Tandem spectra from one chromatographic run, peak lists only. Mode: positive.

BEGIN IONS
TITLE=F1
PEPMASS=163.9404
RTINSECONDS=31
71.921 11
88.098 9
91.057 10
93.065 9
96.934 8
100.956 9
102.047 9
103.053 86
104.059 12
107.046 10
118.940 7
118.968 10
120.080 100
121.085 11
122.965 8
129.049 7
135.091 7
136.959 7
148.092 11
148.959 8
150.057 7
160.950 8
END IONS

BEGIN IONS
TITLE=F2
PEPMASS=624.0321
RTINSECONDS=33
393.969 3
413.975 3
415.971 2
455.984 3
475.991 3
477.988 6
540.004 12
558.013 4
622.029 100
624.032 3
END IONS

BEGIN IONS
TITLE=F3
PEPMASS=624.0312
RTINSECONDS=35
331.952 2
393.969 3
413.976 3
415.970 2
455.987 3
475.991 3
477.986 5
540.005 12
558.014 4
622.029 100
624.031 2
END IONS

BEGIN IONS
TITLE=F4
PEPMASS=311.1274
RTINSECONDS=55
114.093 12
117.945 12
150.053 12
152.038 36
153.039 12
170.047 51
175.029 11
185.019 14
186.020 15
188.057 39
198.043 100
198.093 23
204.031 20
206.071 27
216.054 95
234.065 39
234.107 14
281.095 29
283.092 17
299.105 37
300.107 22
305.110 12
END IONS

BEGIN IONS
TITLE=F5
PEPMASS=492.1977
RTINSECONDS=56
152.037 12
170.049 17
172.044 90
190.055 100
191.059 9
208.065 52
226.076 8
265.122 18
266.030 28
266.123 7
283.132 36
284.040 60
284.132 12
285.040 8
285.129 46
301.142 22
302.051 35
303.139 66
304.140 12
379.113 55
380.117 9
397.123 29
END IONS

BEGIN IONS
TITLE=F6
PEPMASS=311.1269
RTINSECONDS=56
96.078 11
97.089 8
114.091 27
149.056 11
150.055 18
152.037 32
159.060 33
160.059 11
170.051 47
188.059 30
195.033 8
197.101 9
198.043 98
198.070 10
198.093 33
198.140 10
216.055 100
234.065 22
235.065 9
281.095 14
299.108 38
300.103 12
END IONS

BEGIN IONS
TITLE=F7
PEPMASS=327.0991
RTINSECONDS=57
96.080 11
110.074 6
114.087 7
168.009 16
168.029 18
170.026 90
171.029 6
184.002 7
186.022 33
188.036 81
198.042 11
213.016 7
214.014 30
214.048 8
216.054 6
232.027 37
281.092 46
282.096 13
297.113 7
299.106 100
300.107 16
301.110 6
END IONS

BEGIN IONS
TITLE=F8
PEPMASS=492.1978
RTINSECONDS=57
170.047 11
172.044 85
173.047 15
188.060 9
190.055 100
208.065 55
265.123 24
266.031 28
266.122 10
283.130 41
284.040 50
285.129 76
286.131 16
301.142 19
302.052 50
302.146 9
303.056 8
303.138 85
304.139 16
379.113 43
380.115 8
397.124 44
END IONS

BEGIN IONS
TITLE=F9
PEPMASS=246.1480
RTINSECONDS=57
96.081 9
97.993 6
114.092 15
133.063 17
136.073 82
142.071 27
150.016 5
151.075 100
151.101 6
152.037 40
152.077 4
153.039 5
153.068 6
159.037 4
160.080 30
169.046 4
170.048 58
188.059 28
190.057 4
190.107 5
203.987 4
206.069 23
END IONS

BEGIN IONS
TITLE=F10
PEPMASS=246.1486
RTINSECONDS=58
96.079 6
98.004 4
114.090 16
132.100 7
133.066 15
136.073 88
140.045 4
142.071 21
151.075 100
152.038 48
152.075 5
153.070 4
154.080 4
160.079 43
170.049 69
171.053 9
185.040 4
186.023 5
188.060 38
189.061 9
199.116 12
206.069 11
END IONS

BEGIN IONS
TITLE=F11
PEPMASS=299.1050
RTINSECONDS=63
96.094 27
114.093 23
133.063 33
139.010 23
141.976 24
150.952 27
151.077 74
158.006 24
160.082 100
169.021 25
170.045 35
170.079 23
185.052 26
185.122 26
187.027 92
188.044 32
206.024 25
206.070 47
227.942 27
244.066 24
283.132 38
299.103 65
END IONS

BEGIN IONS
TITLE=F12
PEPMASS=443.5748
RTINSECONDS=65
152.038 37
170.023 36
186.009 20
188.037 28
214.015 58
215.026 26
216.014 35
232.026 47
233.041 39
251.054 69
281.093 40
282.095 48
283.096 39
283.887 22
285.089 26
299.104 86
300.109 100
301.102 41
303.100 34
306.122 25
328.107 46
366.041 20
END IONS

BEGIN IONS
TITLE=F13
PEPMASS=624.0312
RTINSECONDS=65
331.953 3
393.968 4
413.976 3
455.986 3
475.992 3
477.988 5
540.005 14
541.006 2
558.016 5
622.028 100
624.032 3
END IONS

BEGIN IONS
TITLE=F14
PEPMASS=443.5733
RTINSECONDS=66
136.073 24
170.049 17
172.037 16
187.026 16
188.036 33
189.038 38
214.016 27
215.031 59
216.061 17
232.027 40
233.041 38
234.035 26
251.053 30
281.090 46
282.096 35
283.095 45
286.109 19
299.104 72
300.109 100
301.105 50
306.124 16
328.110 27
END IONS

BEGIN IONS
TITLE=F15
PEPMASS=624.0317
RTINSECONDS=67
393.970 4
413.972 2
415.971 2
455.985 2
475.992 3
477.987 5
540.004 12
558.015 4
622.029 100
624.032 3
END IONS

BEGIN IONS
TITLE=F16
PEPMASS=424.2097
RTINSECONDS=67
152.038 7
170.047 7
188.059 6
198.044 85
199.048 4
200.045 3
206.067 3
216.054 100
217.056 11
234.065 34
283.132 2
311.127 25
312.130 5
329.137 7
END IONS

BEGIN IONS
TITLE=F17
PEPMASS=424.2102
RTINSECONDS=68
152.039 4
170.048 9
188.060 4
198.043 87
199.046 10
216.054 100
217.055 9
234.064 33
235.065 2
236.070 2
265.121 3
283.130 2
311.127 30
312.131 3
329.138 8
END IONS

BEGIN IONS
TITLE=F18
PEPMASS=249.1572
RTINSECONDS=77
115.960 13
124.111 6
124.994 6
133.068 8
133.966 6
136.073 100
137.076 13
138.081 5
142.944 7
146.083 6
158.008 7
167.123 7
176.991 7
182.016 7
184.994 5
186.023 7
189.017 5
197.026 7
205.975 6
208.941 7
213.895 7
220.900 6
END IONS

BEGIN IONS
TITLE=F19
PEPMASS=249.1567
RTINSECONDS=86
98.988 14
110.074 12
113.968 13
115.960 11
116.946 12
133.968 13
136.074 100
137.050 12
137.076 24
137.099 10
158.008 14
160.913 16
161.992 15
169.915 12
182.905 13
185.923 10
187.994 12
188.919 13
189.034 11
190.013 11
197.056 16
216.909 12
END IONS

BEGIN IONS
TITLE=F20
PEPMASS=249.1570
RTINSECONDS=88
108.090 9
114.089 12
115.094 8
115.958 36
116.074 10
117.075 9
121.081 10
121.103 10
124.052 11
132.006 9
132.079 10
133.969 10
136.073 100
154.082 8
155.088 10
187.076 11
188.062 7
188.919 12
217.064 9
218.936 8
223.147 7
224.927 9
END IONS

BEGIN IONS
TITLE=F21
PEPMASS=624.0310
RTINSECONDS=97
393.969 3
455.986 2
475.992 3
477.987 5
540.004 12
558.014 4
622.029 100
624.033 2
END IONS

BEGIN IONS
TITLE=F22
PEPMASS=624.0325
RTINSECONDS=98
331.952 2
393.969 2
413.976 2
455.986 3
475.991 3
477.987 5
540.004 11
558.016 5
622.029 100
624.034 3
END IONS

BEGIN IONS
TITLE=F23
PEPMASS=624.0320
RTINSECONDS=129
393.968 3
413.975 2
455.985 2
475.990 3
477.988 5
540.005 10
541.006 2
558.015 4
622.029 100
624.032 3
END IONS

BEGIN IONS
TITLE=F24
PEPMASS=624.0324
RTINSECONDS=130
393.970 3
413.976 2
455.986 3
475.992 3
477.988 5
540.004 13
558.015 4
622.028 100
624.030 2
END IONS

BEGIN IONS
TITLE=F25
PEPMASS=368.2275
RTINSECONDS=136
110.071 100
111.072 24
129.103 51
130.088 26
141.065 15
147.117 18
155.090 38
156.077 18
169.133 19
186.938 15
196.146 18
210.977 14
221.101 25
223.082 21
224.144 15
244.169 21
249.095 28
250.103 16
253.141 16
266.122 32
344.170 26
361.196 25
END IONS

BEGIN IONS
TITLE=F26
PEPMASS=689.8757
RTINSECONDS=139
141.102 39
169.097 29
200.102 45
212.143 17
213.085 17
240.132 66
241.081 24
241.139 18
256.125 18
259.091 24
275.208 17
283.175 18
297.153 21
311.168 24
316.114 19
342.128 100
343.132 20
385.168 19
408.222 32
413.168 24
426.228 23
602.019 23
END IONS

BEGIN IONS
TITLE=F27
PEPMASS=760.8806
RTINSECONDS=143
141.102 19
169.098 53
213.087 24
240.134 47
241.081 28
259.093 15
298.139 13
311.171 15
316.113 15
337.187 17
342.128 100
343.131 18
360.138 28
413.166 47
426.232 12
431.174 21
444.243 38
479.259 16
541.297 14
612.334 20
647.347 13
683.375 16
END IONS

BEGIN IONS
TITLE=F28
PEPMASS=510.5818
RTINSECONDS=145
110.072 67
136.076 100
157.133 12
173.092 18
175.118 62
181.109 22
201.085 23
209.103 33
248.113 17
266.124 31
269.126 17
287.134 19
304.160 29
337.161 13
337.197 30
365.190 20
408.236 15
417.244 43
436.227 14
488.280 41
489.284 13
493.249 16
END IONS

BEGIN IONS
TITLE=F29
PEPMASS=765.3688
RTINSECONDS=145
110.071 100
157.097 27
175.119 42
181.111 19
209.103 33
237.097 15
266.121 19
337.196 75
338.200 20
342.127 15
365.190 46
400.217 15
408.231 35
413.162 15
436.230 51
437.235 16
488.282 16
622.286 16
651.799 34
652.307 22
745.379 19
765.368 87
END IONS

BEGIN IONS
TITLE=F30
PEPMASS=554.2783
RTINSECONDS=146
102.054 17
129.101 27
136.074 28
143.080 18
147.111 15
157.131 100
185.125 69
187.106 12
193.093 12
214.115 12
221.088 12
230.146 15
240.130 9
245.072 10
256.161 27
258.140 12
276.149 17
279.093 19
336.113 35
375.215 14
407.147 22
490.242 9
END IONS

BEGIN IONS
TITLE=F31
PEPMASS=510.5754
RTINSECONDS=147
102.053 30
110.069 73
136.073 100
157.132 17
173.090 16
175.115 44
181.104 28
185.124 14
201.084 40
209.100 26
227.098 17
248.107 16
266.119 38
269.119 16
272.117 14
287.133 22
304.156 35
337.193 38
365.185 27
417.240 20
488.275 40
489.275 16
END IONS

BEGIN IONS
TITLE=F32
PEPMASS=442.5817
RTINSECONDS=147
129.101 100
141.064 19
141.101 35
143.043 32
143.116 31
155.115 20
157.130 22
158.090 25
168.074 27
169.094 56
175.116 64
183.109 22
185.053 52
195.036 40
213.049 24
230.073 46
230.147 32
271.172 30
280.124 31
298.135 30
359.234 24
439.257 30
END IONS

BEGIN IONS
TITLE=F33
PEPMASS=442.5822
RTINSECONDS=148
129.100 100
141.099 36
143.042 29
143.115 39
155.115 30
157.130 29
158.090 63
168.073 36
169.094 78
175.117 62
185.053 46
186.084 21
195.038 26
202.079 23
213.047 25
230.073 31
230.148 32
254.145 29
271.173 31
298.134 22
359.236 26
439.258 39
END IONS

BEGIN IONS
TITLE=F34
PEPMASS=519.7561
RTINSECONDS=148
113.068 20
129.100 100
141.063 50
145.062 23
170.092 31
185.127 22
194.988 23
198.084 82
199.090 23
201.119 26
214.079 29
216.094 26
229.112 21
236.104 22
242.182 19
254.142 20
269.121 20
276.170 21
287.125 20
315.171 25
329.151 24
461.201 20
END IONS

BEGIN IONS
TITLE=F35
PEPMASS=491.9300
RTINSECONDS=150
102.055 16
129.102 82
130.104 14
147.111 36
157.058 28
171.075 15
175.072 20
215.098 13
226.154 14
243.154 15
244.164 100
245.166 13
265.124 13
272.090 15
283.141 20
290.096 33
301.150 17
302.144 20
370.173 13
389.165 14
396.222 18
414.230 41
END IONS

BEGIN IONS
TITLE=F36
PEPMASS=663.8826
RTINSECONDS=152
102.054 14
129.101 100
130.087 22
147.112 31
155.080 19
171.113 15
200.141 17
212.137 16
217.080 12
230.148 22
242.113 14
248.160 71
249.162 13
252.128 16
294.179 25
330.167 13
344.198 13
361.242 15
438.229 16
510.256 16
622.024 18
663.882 79
END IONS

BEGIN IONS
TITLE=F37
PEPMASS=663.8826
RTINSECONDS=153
129.103 93
130.088 20
130.104 28
147.115 22
189.086 24
215.139 20
217.080 21
242.116 30
248.160 74
249.163 35
266.183 21
294.181 32
343.234 19
361.245 21
381.212 27
438.229 21
510.255 26
602.019 23
622.025 25
637.358 25
639.365 25
663.884 100
END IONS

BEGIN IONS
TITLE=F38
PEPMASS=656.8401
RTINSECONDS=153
129.102 20
157.098 14
167.082 20
173.129 17
184.107 22
185.091 21
201.128 14
212.102 87
245.077 17
261.159 15
280.165 20
307.173 17
325.186 81
348.186 47
379.233 17
424.254 23
438.161 29
534.805 29
535.306 21
551.245 20
645.353 100
646.357 39
END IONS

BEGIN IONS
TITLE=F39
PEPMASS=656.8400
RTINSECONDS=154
147.113 46
167.082 40
173.130 27
185.091 28
187.104 24
212.102 100
213.102 21
227.061 22
245.072 27
261.157 20
280.163 19
295.113 28
298.174 28
325.187 44
348.187 31
349.186 21
424.254 20
534.799 23
535.305 24
550.778 23
645.354 55
646.353 47
END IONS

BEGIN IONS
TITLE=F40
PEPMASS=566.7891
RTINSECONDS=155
104.054 11
120.080 12
129.102 100
130.086 13
147.113 16
173.092 13
185.092 15
197.131 11
201.085 13
209.091 11
213.089 41
215.139 35
226.117 34
231.148 9
240.133 18
243.131 15
244.128 30
262.138 19
344.125 13
409.208 26
537.298 10
544.200 10
END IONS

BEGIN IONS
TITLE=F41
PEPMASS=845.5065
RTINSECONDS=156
130.108 6
147.116 6
244.129 9
260.196 5
313.155 6
331.159 9
331.229 13
343.196 10
398.202 6
402.198 6
402.268 12
416.245 8
444.248 9
515.279 5
515.357 9
541.302 10
558.328 8
568.303 6
586.314 11
663.370 6
699.403 6
845.506 100
END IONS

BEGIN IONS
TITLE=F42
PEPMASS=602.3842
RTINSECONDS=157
127.086 75
129.102 29
130.089 32
141.065 62
147.112 50
155.080 96
169.133 51
197.128 47
198.088 46
217.081 38
248.161 97
249.166 30
252.134 33
284.159 43
330.165 45
413.202 61
414.208 29
443.766 35
492.291 100
492.792 66
498.290 32
526.285 41
END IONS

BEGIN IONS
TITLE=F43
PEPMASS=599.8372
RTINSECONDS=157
127.087 50
129.103 32
141.066 32
147.113 40
155.081 53
159.077 19
169.133 53
197.128 34
198.088 40
217.082 31
230.149 24
240.099 28
248.159 71
284.158 22
298.134 21
330.166 36
413.203 47
443.766 33
492.291 100
492.792 40
521.297 20
526.284 55
END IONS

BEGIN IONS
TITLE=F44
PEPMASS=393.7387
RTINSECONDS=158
120.081 13
129.102 15
130.085 14
141.102 21
147.113 40
155.117 14
157.133 49
158.137 11
173.125 11
183.112 19
184.099 11
185.132 11
200.140 22
201.123 100
202.125 21
228.134 14
229.117 42
260.196 15
329.214 10
343.164 18
344.159 11
358.211 11
END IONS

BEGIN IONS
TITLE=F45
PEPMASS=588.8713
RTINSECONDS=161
129.103 19
147.113 33
156.011 52
169.134 100
183.148 24
197.130 79
211.144 28
260.198 24
285.019 40
294.181 29
307.000 35
315.168 21
325.186 53
422.237 18
470.330 36
491.306 30
511.289 28
521.305 30
539.336 45
539.839 38
540.343 20
557.369 19
END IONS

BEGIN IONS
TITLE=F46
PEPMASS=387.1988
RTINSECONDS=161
110.071 47
120.080 56
123.044 14
130.074 13
147.983 13
155.084 12
158.091 16
159.077 15
167.084 16
173.096 29
183.062 41
183.115 15
195.086 18
197.080 16
212.107 14
215.108 21
234.119 13
255.118 100
256.124 22
256.160 12
303.143 19
387.200 24
END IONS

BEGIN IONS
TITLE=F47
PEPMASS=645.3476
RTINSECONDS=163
120.083 31
155.081 36
156.011 66
169.133 47
175.119 29
197.128 60
217.134 100
242.114 77
245.129 45
274.155 36
285.020 50
316.168 42
329.158 32
343.171 30
361.190 58
387.206 34
414.215 28
432.223 35
442.208 30
460.219 48
521.265 38
634.353 52
END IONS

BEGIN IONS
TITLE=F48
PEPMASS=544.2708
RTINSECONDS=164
120.079 61
129.101 32
147.111 38
156.010 52
175.083 34
181.096 25
186.089 28
203.115 85
204.117 26
207.110 23
230.148 33
248.157 54
267.112 100
285.016 38
316.196 30
330.177 22
344.191 32
349.204 26
358.171 25
359.186 22
408.188 28
446.253 73
END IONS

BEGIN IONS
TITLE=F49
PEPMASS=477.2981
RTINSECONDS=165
127.086 7
129.100 8
147.111 12
155.079 49
183.148 7
187.068 9
199.177 100
200.181 10
218.147 14
227.172 39
228.175 7
256.125 19
284.119 68
285.124 17
300.150 10
307.678 10
331.228 16
355.156 8
369.207 15
397.202 29
440.242 8
468.240 8
END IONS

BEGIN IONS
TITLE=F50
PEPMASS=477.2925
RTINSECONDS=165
127.083 10
129.099 15
130.082 17
147.109 25
155.077 43
187.067 9
199.175 100
200.179 10
218.143 21
227.170 42
243.128 11
256.122 21
284.116 91
285.119 13
300.146 17
307.671 14
331.225 12
369.202 17
397.197 24
423.209 9
440.238 12
468.233 10
END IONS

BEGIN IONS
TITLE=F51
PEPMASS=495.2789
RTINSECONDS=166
114.101 12
120.078 100
121.080 15
127.081 11
169.093 11
175.113 32
185.163 11
186.119 11
214.114 11
215.133 24
219.143 33
220.148 12
226.070 25
233.159 19
243.126 16
244.085 30
247.136 19
261.153 14
271.170 38
340.965 11
357.168 12
358.977 11
END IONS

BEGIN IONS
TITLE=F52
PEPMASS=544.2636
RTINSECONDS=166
108.040 30
120.076 49
129.099 33
136.073 25
147.109 24
156.007 100
156.111 17
181.079 31
184.068 31
195.079 22
203.112 30
248.155 21
255.114 21
267.113 20
285.011 32
287.010 46
291.108 19
300.143 19
316.153 18
343.163 17
376.987 17
428.258 17
END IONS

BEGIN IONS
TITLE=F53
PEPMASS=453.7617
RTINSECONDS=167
130.085 41
136.074 100
141.064 37
141.101 16
147.112 66
157.129 16
159.075 37
185.124 17
187.068 20
199.178 43
201.121 43
207.110 41
227.174 31
229.117 21
235.104 34
249.155 22
254.146 24
260.194 53
298.211 18
342.198 23
348.187 20
423.251 26
END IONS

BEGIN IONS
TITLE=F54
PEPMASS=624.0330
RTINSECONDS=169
393.972 3
455.987 3
475.992 3
477.989 6
540.006 12
558.016 5
622.030 100
624.033 3
END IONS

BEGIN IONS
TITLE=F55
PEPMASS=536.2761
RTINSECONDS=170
104.052 23
120.080 67
121.085 13
129.102 13
130.064 12
132.079 13
147.111 19
181.096 14
199.107 15
201.120 12
206.098 56
207.111 13
230.147 18
233.164 21
248.159 37
251.119 100
252.122 16
261.158 13
279.114 23
282.144 14
349.207 21
446.258 41
END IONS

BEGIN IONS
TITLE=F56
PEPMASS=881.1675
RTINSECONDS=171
129.103 57
141.100 38
155.117 31
157.096 41
169.096 64
183.110 41
228.131 35
260.194 42
270.141 91
328.192 34
355.157 33
356.193 42
567.337 49
608.852 100
609.358 64
617.857 32
618.358 32
625.368 39
654.856 74
658.392 55
684.422 41
835.501 32
END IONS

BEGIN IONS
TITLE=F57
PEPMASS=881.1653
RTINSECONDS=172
129.100 39
141.100 38
155.081 34
157.096 100
169.095 50
173.126 34
270.142 95
283.137 48
310.209 47
355.154 42
425.231 48
453.777 52
531.817 34
532.324 56
567.835 48
609.851 40
617.862 51
624.292 40
625.372 40
654.355 64
658.384 40
684.418 50
END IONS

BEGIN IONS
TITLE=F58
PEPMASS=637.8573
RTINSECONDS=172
136.076 18
159.090 12
171.149 20
175.116 16
199.178 77
200.182 12
213.157 24
227.172 100
228.176 13
234.126 9
235.141 10
256.141 11
284.140 12
321.122 9
326.143 9
326.240 33
339.140 10
343.173 10
344.178 11
351.166 9
376.214 11
464.237 9
END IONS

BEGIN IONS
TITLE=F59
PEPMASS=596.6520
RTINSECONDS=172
104.052 23
120.080 25
129.101 53
130.048 21
133.064 26
136.072 22
156.101 21
157.097 32
159.092 23
167.079 21
173.128 44
183.110 42
185.091 60
201.118 100
229.115 30
258.140 41
280.162 23
300.151 56
325.154 36
357.205 26
404.242 29
426.229 28
END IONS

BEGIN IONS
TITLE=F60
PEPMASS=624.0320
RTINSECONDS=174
393.969 4
415.971 2
455.986 3
475.992 3
477.988 4
540.005 12
558.015 4
622.028 100
624.031 3
END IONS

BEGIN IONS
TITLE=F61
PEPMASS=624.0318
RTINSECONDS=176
331.952 2
393.971 3
413.975 2
455.985 3
475.992 4
477.989 5
540.005 12
558.016 4
622.029 100
624.031 3
END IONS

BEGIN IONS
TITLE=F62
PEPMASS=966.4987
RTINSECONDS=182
183.096 20
200.082 18
201.105 28
244.142 100
286.147 17
296.168 72
314.178 40
325.121 17
342.146 17
357.217 30
385.207 64
402.232 17
453.201 18
513.252 21
526.248 17
609.270 20
623.290 17
627.288 25
726.341 20
736.362 19
839.418 29
840.424 23
END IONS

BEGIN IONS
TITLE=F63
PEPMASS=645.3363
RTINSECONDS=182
129.089 19
147.097 29
167.067 24
171.098 21
174.073 19
183.060 28
183.093 31
200.088 34
201.104 55
212.082 43
215.119 19
244.141 100
284.176 27
296.165 29
299.148 24
313.156 30
314.170 20
325.155 31
357.214 28
412.222 23
470.294 21
595.312 20
END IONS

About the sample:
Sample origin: Homo sapiens
MS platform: maXis
Preparation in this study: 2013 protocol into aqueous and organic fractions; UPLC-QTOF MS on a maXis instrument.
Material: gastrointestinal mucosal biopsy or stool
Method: organic extract, maXis
Project: Human dataset
Repository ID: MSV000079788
